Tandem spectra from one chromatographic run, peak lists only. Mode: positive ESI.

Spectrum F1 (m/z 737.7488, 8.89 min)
m/e | rel. int.
88.1134 | 46.4
264.2678 | 10.9
614.6246 | 4.3
632.6328 | 56.9
638.6428 | 2.2
650.6432 | 22.2
737.7463 | 100.0

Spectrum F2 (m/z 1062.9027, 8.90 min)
m/e | rel. int.
413.2674 | 9.6
672.6246 | 100.0
1045.8455 | 5.0
1062.8997 | 54.9

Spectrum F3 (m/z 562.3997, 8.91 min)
m/e | rel. int.
88.1135 | 100.0
102.1292 | 13.0
421.2246 | 6.6
562.4045 | 92.8

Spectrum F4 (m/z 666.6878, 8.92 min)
m/e | rel. int.
59.0636 | 3.6
88.1117 | 2.0
265.2669 | 1.2
278.2871 | 3.9
279.2847 | 3.7
280.2952 | 1.7
298.3103 | 5.2
311.2849 | 2.2
313.2730 | 3.7
316.3203 | 3.1
337.2733 | 3.6
369.3372 | 1.4
369.3525 | 8.2
575.5106 | 6.0
603.6274 | 1.8
630.6220 | 6.6
631.5363 | 8.0
631.5520 | 2.5
648.6588 | 32.2
648.7249 | 1.9
649.4747 | 2.5
649.5538 | 3.2
649.6671 | 1.9
656.6740 | 1.3
666.6816 | 100.0

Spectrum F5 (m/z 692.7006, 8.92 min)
m/e | rel. int.
59.0631 | 7.6
59.0731 | 1.1
88.1154 | 3.4
100.1120 | 1.7
307.2520 | 1.0
307.2671 | 4.1
337.2805 | 1.4
339.2853 | 3.3
339.2965 | 2.2
368.3863 | 4.7
369.3383 | 3.3
393.3360 | 4.1
577.5146 | 14.4
634.5834 | 1.9
634.6314 | 1.4
639.6011 | 1.4
647.4523 | 5.7
657.5714 | 6.1
657.6033 | 3.4
657.6653 | 1.0
674.6271 | 1.5
674.6516 | 8.2
675.5962 | 2.0
675.6062 | 3.4
690.4406 | 1.0
692.6971 | 100.0

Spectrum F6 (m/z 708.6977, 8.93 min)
m/e | rel. int.
59.0631 | 8.3
88.1119 | 2.0
264.2691 | 1.9
313.2692 | 1.0
339.2832 | 1.3
341.3062 | 1.0
367.3363 | 1.2
385.3331 | 1.1
409.3296 | 2.7
409.3540 | 3.0
411.3388 | 3.0
411.3521 | 1.7
435.3361 | 2.7
435.3546 | 4.7
435.3725 | 1.3
437.3543 | 3.2
463.3770 | 3.1
521.4631 | 4.0
549.4857 | 30.9
551.3338 | 1.5
603.5251 | 2.3
609.6387 | 3.4
632.6203 | 2.4
650.6436 | 4.9
663.4542 | 1.0
673.5422 | 1.4
673.6031 | 3.1
673.6401 | 1.2
673.7023 | 0.9
690.6297 | 2.1
691.4783 | 2.1
691.4979 | 1.2
691.5698 | 2.9
691.6136 | 1.4
708.6938 | 100.0

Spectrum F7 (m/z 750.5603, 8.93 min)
m/e | rel. int.
310.3098 | 3.1
709.3767 | 100.0
750.5519 | 31.8

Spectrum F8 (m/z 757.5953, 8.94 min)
m/e | rel. int.
59.0657 | 3.4
184.0730 | 100.0
185.0722 | 6.1
282.2790 | 61.3
361.2685 | 33.3
361.2874 | 6.4
601.5278 | 8.2
616.5994 | 8.3
642.6012 | 5.7
656.6322 | 32.4
672.6050 | 40.1
672.6318 | 45.4
675.6388 | 23.2
697.2999 | 5.9
699.4886 | 35.4
722.4982 | 15.0
740.5191 | 89.1
740.5465 | 11.7

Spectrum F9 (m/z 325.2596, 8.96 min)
m/e | rel. int.
84.0817 | 5.3
88.1134 | 100.0
100.1123 | 4.7
127.0864 | 3.7
139.0152 | 3.2
154.1022 | 6.1
157.1049 | 3.1
180.1705 | 5.6
181.0584 | 7.4
196.1090 | 3.6
196.1422 | 7.0
198.0871 | 5.5
208.1713 | 10.6
223.1107 | 11.7
224.1051 | 5.0
224.1394 | 5.5
224.1880 | 3.7
226.1789 | 4.4
238.1543 | 12.0
238.1705 | 4.9
240.1642 | 5.9
242.1547 | 3.3
242.1849 | 13.6
264.9364 | 3.7
264.9854 | 6.0
266.1810 | 5.1
283.1407 | 4.1
283.1835 | 5.8
308.2605 | 10.5
325.2624 | 48.3

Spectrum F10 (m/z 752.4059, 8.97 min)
m/e | rel. int.
647.6490 | 4.6
711.3781 | 100.0
752.4030 | 16.5

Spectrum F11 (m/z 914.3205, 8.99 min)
m/e | rel. int.
88.1137 | 1.6
100.1125 | 11.3
339.2981 | 1.1
431.0893 | 1.2
576.4940 | 1.1
597.4833 | 5.4
599.5070 | 6.2
601.5229 | 2.5
616.5044 | 1.4
617.5111 | 2.6
686.6372 | 1.3
686.6664 | 4.9
743.4465 | 2.9
769.4540 | 1.7
773.5154 | 1.7
815.6763 | 1.7
827.4587 | 1.3
829.5539 | 1.3
832.5546 | 5.6
832.5924 | 2.7
854.0661 | 1.3
854.4777 | 2.2
854.6281 | 2.4
854.6684 | 1.3
854.7098 | 3.5
861.7213 | 2.2
870.4960 | 1.3
878.7313 | 5.7
879.7394 | 32.4
883.1069 | 1.8
896.7596 | 3.4
897.5433 | 1.8
897.7087 | 2.3
911.4342 | 1.4
914.3174 | 100.0

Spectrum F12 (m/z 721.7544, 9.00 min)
m/e | rel. int.
59.0628 | 2.3
88.1133 | 27.3
266.2834 | 2.0
282.3185 | 2.0
368.3896 | 1.1
369.3528 | 2.5
370.3596 | 2.9
397.2809 | 1.4
451.2151 | 3.5
580.5361 | 6.3
604.6369 | 5.4
606.5414 | 1.8
606.5606 | 1.3
616.6400 | 4.7
622.6470 | 33.2
634.6478 | 25.4
648.6586 | 1.2
653.6446 | 1.6
686.5869 | 1.0
686.6204 | 1.8
686.6459 | 1.6
704.6329 | 1.1
721.7535 | 100.0

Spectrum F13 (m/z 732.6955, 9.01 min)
m/e | rel. int.
88.1137 | 11.5
120.9974 | 1.4
184.0713 | 4.2
193.0164 | 1.2
337.2661 | 0.7
370.3482 | 0.5
373.2729 | 1.3
415.2603 | 0.6
463.3056 | 1.4
463.3947 | 0.6
547.3298 | 1.7
645.5875 | 1.0
646.6549 | 2.8
664.6374 | 0.7
674.6175 | 0.7
674.6431 | 4.4
697.5674 | 0.5
697.6215 | 1.4
697.6807 | 0.9
715.5845 | 7.9
715.6439 | 1.1
732.6950 | 100.0

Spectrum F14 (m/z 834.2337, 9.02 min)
m/e | rel. int.
147.0639 | 0.9
184.0726 | 6.2
221.0806 | 2.7
266.9995 | 1.2
268.9968 | 0.8
281.0494 | 0.9
281.0590 | 1.3
282.0416 | 0.7
282.0585 | 0.6
283.0487 | 2.3
341.0264 | 1.2
342.0120 | 1.0
343.0131 | 1.0
343.0248 | 1.5
355.0699 | 10.3
356.0689 | 5.9
357.0687 | 6.0
371.1001 | 1.1
415.0311 | 0.6
416.0395 | 1.5
429.0926 | 2.0
430.0888 | 0.9
431.0843 | 1.3
503.1012 | 1.7
504.1084 | 2.3
505.1005 | 2.8
561.4617 | 0.8
579.1319 | 2.3
651.5955 | 0.7
683.5878 | 0.9
774.4826 | 0.9
774.6299 | 0.7
775.5729 | 0.6
817.6962 | 0.6
834.2364 | 100.0

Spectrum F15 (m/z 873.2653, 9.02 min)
m/e | rel. int.
59.0625 | 6.0
184.0736 | 2.6
475.4612 | 1.8
576.5121 | 2.0
603.5360 | 2.0
664.9665 | 2.7
686.6339 | 2.2
755.6912 | 1.1
786.5925 | 34.3
788.5994 | 2.3
813.0784 | 1.8
813.4237 | 2.4
813.4962 | 1.2
813.5544 | 3.9
855.7480 | 5.0
873.2571 | 100.0

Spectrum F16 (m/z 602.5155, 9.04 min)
m/e | rel. int.
88.0773 | 5.5
88.1131 | 48.7
252.2672 | 1.9
262.2495 | 2.5
417.2559 | 1.6
584.5687 | 1.9
585.3401 | 3.8
585.5570 | 2.9
602.5148 | 100.0

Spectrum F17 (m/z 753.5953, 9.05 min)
m/e | rel. int.
88.1123 | 2.1
362.2784 | 0.6
641.5135 | 14.5
647.6390 | 1.0
648.6382 | 0.8
648.6588 | 2.9
652.6478 | 0.9
654.6827 | 0.7
666.6719 | 1.3
671.6755 | 1.0
687.6302 | 1.5
709.6244 | 2.1
712.3528 | 0.7
712.3951 | 0.7
751.1614 | 0.9
753.5984 | 100.0

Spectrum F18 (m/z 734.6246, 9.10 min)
m/e | rel. int.
88.1129 | 25.0
149.1340 | 4.7
184.0726 | 31.3
303.2304 | 5.6
313.2722 | 5.3
339.2989 | 4.0
356.9815 | 7.6
367.3343 | 4.9
369.3510 | 100.0
385.0102 | 5.7
435.3514 | 5.0
437.3619 | 19.1
461.3648 | 33.9
463.3761 | 12.3
467.3979 | 5.8
519.4401 | 4.1
521.4573 | 4.4
549.4879 | 10.4
575.5028 | 93.3
577.5055 | 5.4
609.2604 | 18.8
612.7700 | 4.4
616.1757 | 4.3
616.2082 | 4.4
617.6285 | 4.6
621.2880 | 3.9
635.6642 | 4.7
639.2947 | 8.0
671.5862 | 7.3
699.4120 | 4.4
699.6315 | 16.9
699.6932 | 7.4
716.6317 | 15.5
716.6747 | 7.4
717.5375 | 4.7
717.6110 | 8.3

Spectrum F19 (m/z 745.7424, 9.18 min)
m/e | rel. int.
88.0766 | 29.0
88.1130 | 100.0

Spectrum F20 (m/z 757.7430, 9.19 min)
m/e | rel. int.
83.0869 | 3.5
100.1130 | 54.0
337.2411 | 2.3
338.2454 | 1.7
697.5826 | 7.4
757.7419 | 100.0

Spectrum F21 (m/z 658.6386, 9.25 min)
m/e | rel. int.
360.3521 | 13.2
640.6272 | 100.0
658.6463 | 60.0

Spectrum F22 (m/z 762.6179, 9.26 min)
m/e | rel. int.
184.0727 | 13.2
463.3801 | 26.2
465.3936 | 39.3
467.4110 | 3.5
489.3958 | 3.7
491.4135 | 19.1
517.4259 | 9.3
519.4516 | 3.4
545.4559 | 5.5
547.4684 | 19.4
573.4850 | 14.3
575.5058 | 7.8
601.5158 | 31.2
663.6831 | 3.7
679.6160 | 3.9
680.6204 | 100.0
702.6046 | 10.8
745.6343 | 6.6

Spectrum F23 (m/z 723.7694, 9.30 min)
m/e | rel. int.
59.0631 | 4.0
88.1134 | 28.8
268.2998 | 2.3
340.2867 | 0.9
424.3848 | 1.0
608.5668 | 5.5
618.6523 | 3.2
636.6647 | 28.5
660.6453 | 1.0
660.6677 | 2.0
663.4453 | 1.4
663.4743 | 1.2
663.5710 | 2.5
678.6818 | 1.7
688.6235 | 4.6
706.6597 | 1.8
723.7673 | 100.0

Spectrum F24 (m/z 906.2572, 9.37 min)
m/e | rel. int.
147.0656 | 0.6
207.0319 | 0.9
221.0834 | 3.1
266.9990 | 0.8
281.0506 | 3.7
295.1048 | 1.0
341.0171 | 4.6
355.0697 | 11.1
369.1241 | 0.5
400.9839 | 0.7
415.0329 | 1.0
429.0881 | 16.7
489.0552 | 0.7
503.1057 | 1.7
651.1490 | 0.5
889.2316 | 1.4
906.2567 | 100.0

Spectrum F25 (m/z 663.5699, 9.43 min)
m/e | rel. int.
277.2150 | 11.7
295.2267 | 26.8
369.3495 | 100.0
495.2651 | 7.1
551.3264 | 7.8
562.4019 | 6.7
576.4127 | 4.2
607.3913 | 8.2
663.5653 | 85.0

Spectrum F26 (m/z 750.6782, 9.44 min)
m/e | rel. int.
88.0764 | 4.2
88.1126 | 100.0
151.0752 | 3.8
361.2779 | 5.2
451.3733 | 9.6
463.3763 | 3.4
477.3951 | 16.4
477.4192 | 3.6
479.4137 | 12.5
505.4245 | 12.2
549.4879 | 56.3
563.5024 | 6.2
577.5040 | 3.5
591.5334 | 11.9
651.6813 | 14.0
715.5994 | 14.1
715.6580 | 6.6
733.6211 | 4.1
733.6799 | 3.7
733.7689 | 4.5

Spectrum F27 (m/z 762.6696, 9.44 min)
m/e | rel. int.
88.1127 | 0.8
100.1132 | 2.9
184.0720 | 16.8
185.0751 | 1.0
365.3135 | 1.1
369.3492 | 5.1
413.2676 | 0.8
461.3665 | 2.3
463.3775 | 6.4
465.3912 | 4.6
489.3892 | 7.7
491.4060 | 1.8
495.4421 | 5.7
517.4240 | 0.9
521.4487 | 1.2
521.4698 | 0.9
545.4427 | 1.0
545.4680 | 1.1
547.4648 | 1.9
549.4905 | 3.4
551.5023 | 5.8
575.5072 | 5.1
577.5137 | 9.9
603.5365 | 7.7
616.1714 | 2.1
663.4316 | 1.5
680.6248 | 8.0
727.6443 | 1.2
727.6796 | 1.7
727.7362 | 1.1
744.7075 | 1.6
744.7375 | 1.1
745.5501 | 0.9
745.6299 | 1.4
760.1983 | 1.0
762.6584 | 100.0

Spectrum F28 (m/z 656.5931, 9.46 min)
m/e | rel. int.
309.0458 | 6.0
369.3519 | 100.0
591.3864 | 6.3
639.5737 | 11.5
656.5955 | 24.4

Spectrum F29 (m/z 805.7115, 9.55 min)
m/e | rel. int.
59.0633 | 6.0
88.1156 | 0.7
143.1543 | 3.1
184.0723 | 2.8
219.1432 | 0.8
413.2552 | 0.7
413.2740 | 1.1
414.2596 | 5.1
414.2749 | 4.3
415.2625 | 3.6
415.2913 | 2.1
475.3298 | 1.1
507.4096 | 2.0
524.5403 | 1.6
578.5211 | 1.3
590.5341 | 0.9
603.5198 | 1.3
604.5391 | 1.9
621.5069 | 2.2
622.4967 | 6.6
667.4852 | 1.8
688.6736 | 0.9
688.7077 | 6.8
706.7010 | 1.4
743.4567 | 1.9
745.4634 | 4.3
745.5401 | 1.0
745.5902 | 1.0
745.6210 | 1.0
745.6480 | 1.9
746.4614 | 5.3
787.5714 | 1.0
787.7338 | 1.0
805.6994 | 100.0

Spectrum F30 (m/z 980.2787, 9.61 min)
m/e | rel. int.
147.0666 | 0.6
207.0300 | 0.8
221.0841 | 3.1
281.0510 | 6.9
291.2322 | 1.3
295.1034 | 1.2
341.0191 | 4.0
355.0699 | 6.7
369.1207 | 0.8
415.0383 | 1.7
429.0888 | 10.9
503.1086 | 9.0
655.4991 | 1.6
895.6718 | 0.6
897.6859 | 0.7
898.6956 | 2.6
920.6094 | 0.6
963.2530 | 1.0
963.7274 | 14.3
977.1434 | 0.7
980.2766 | 100.0

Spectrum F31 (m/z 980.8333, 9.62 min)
m/e | rel. int.
291.2308 | 6.4
655.4907 | 9.5
898.6975 | 12.0
963.7247 | 100.0

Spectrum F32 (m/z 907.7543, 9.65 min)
m/e | rel. int.
59.0624 | 4.1
595.4711 | 0.6
597.4810 | 1.0
822.6647 | 12.0
847.6872 | 1.0
907.7448 | 100.0

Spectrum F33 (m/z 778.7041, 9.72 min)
m/e | rel. int.
193.0159 | 4.0
221.0476 | 17.5
461.2952 | 8.3
473.3307 | 26.7
479.4112 | 6.7
481.4247 | 4.4
489.3239 | 3.5
505.4265 | 6.6
507.4467 | 3.3
519.4438 | 5.5
521.4584 | 6.3
522.5226 | 6.7
540.5359 | 3.1
549.4890 | 5.5
563.5016 | 7.8
577.5212 | 11.5
713.5690 | 4.1
725.6133 | 10.3
743.6196 | 100.0
760.6488 | 3.7
761.6340 | 13.0

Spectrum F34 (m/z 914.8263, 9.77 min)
m/e | rel. int.
88.1129 | 3.3
601.5192 | 29.7
602.5231 | 82.4
603.5266 | 100.0
604.5375 | 25.1
605.5403 | 29.5
614.4849 | 4.6
615.4883 | 7.2
879.7331 | 4.5
897.7459 | 49.2

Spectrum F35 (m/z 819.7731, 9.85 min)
m/e | rel. int.
263.2377 | 4.5
519.4423 | 30.0
520.4451 | 49.3
521.4570 | 70.1
522.4595 | 100.0
545.4570 | 16.2
546.4609 | 33.9
547.4730 | 41.6
548.4759 | 73.9
573.4890 | 34.2
574.4918 | 73.8
575.5040 | 13.5
576.5073 | 32.4
601.5195 | 20.7
602.5235 | 59.7
784.6901 | 5.1
802.7012 | 30.2
817.1098 | 3.9

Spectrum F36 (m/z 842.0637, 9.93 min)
m/e | rel. int.
102.1293 | 8.6
547.4771 | 30.0
569.4429 | 10.2
575.5096 | 51.3
599.5035 | 41.9
743.0209 | 100.0
743.0497 | 23.3

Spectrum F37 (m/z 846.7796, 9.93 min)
m/e | rel. int.
261.2216 | 3.9
262.2249 | 3.3
263.2361 | 3.8
545.4568 | 7.6
546.4599 | 20.5
547.4695 | 48.8
548.4758 | 81.1
549.4795 | 100.0
550.4917 | 37.5
551.4954 | 37.4
571.4710 | 7.5
572.4752 | 27.5
573.4813 | 44.0
574.4914 | 46.1
575.4954 | 56.3
576.5078 | 12.2
577.5101 | 15.2
599.5043 | 14.6
600.5064 | 54.1
601.5102 | 75.2
602.5206 | 7.5
603.5250 | 10.2
811.7086 | 13.2
829.7191 | 85.3
844.0389 | 3.6

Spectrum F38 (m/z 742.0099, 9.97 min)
m/e | rel. int.
576.8433 | 1.0
577.8484 | 24.7
659.9273 | 10.4
742.0057 | 100.0

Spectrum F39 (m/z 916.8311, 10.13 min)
m/e | rel. int.
88.0757 | 2.0
88.1134 | 49.8
601.5197 | 6.1
603.5344 | 14.5
605.5502 | 2.0
899.7690 | 2.3
916.8243 | 100.0

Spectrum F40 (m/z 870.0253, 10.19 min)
m/e | rel. int.
113.1056 | 9.3
266.2762 | 7.1
575.5110 | 15.7
782.5575 | 100.0
855.7326 | 35.0

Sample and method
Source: Homo sapiens
Clinical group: scleroderma, high risk, borderline pulmonary pressures
Treatment: peak exercise
Material: plasma
Method: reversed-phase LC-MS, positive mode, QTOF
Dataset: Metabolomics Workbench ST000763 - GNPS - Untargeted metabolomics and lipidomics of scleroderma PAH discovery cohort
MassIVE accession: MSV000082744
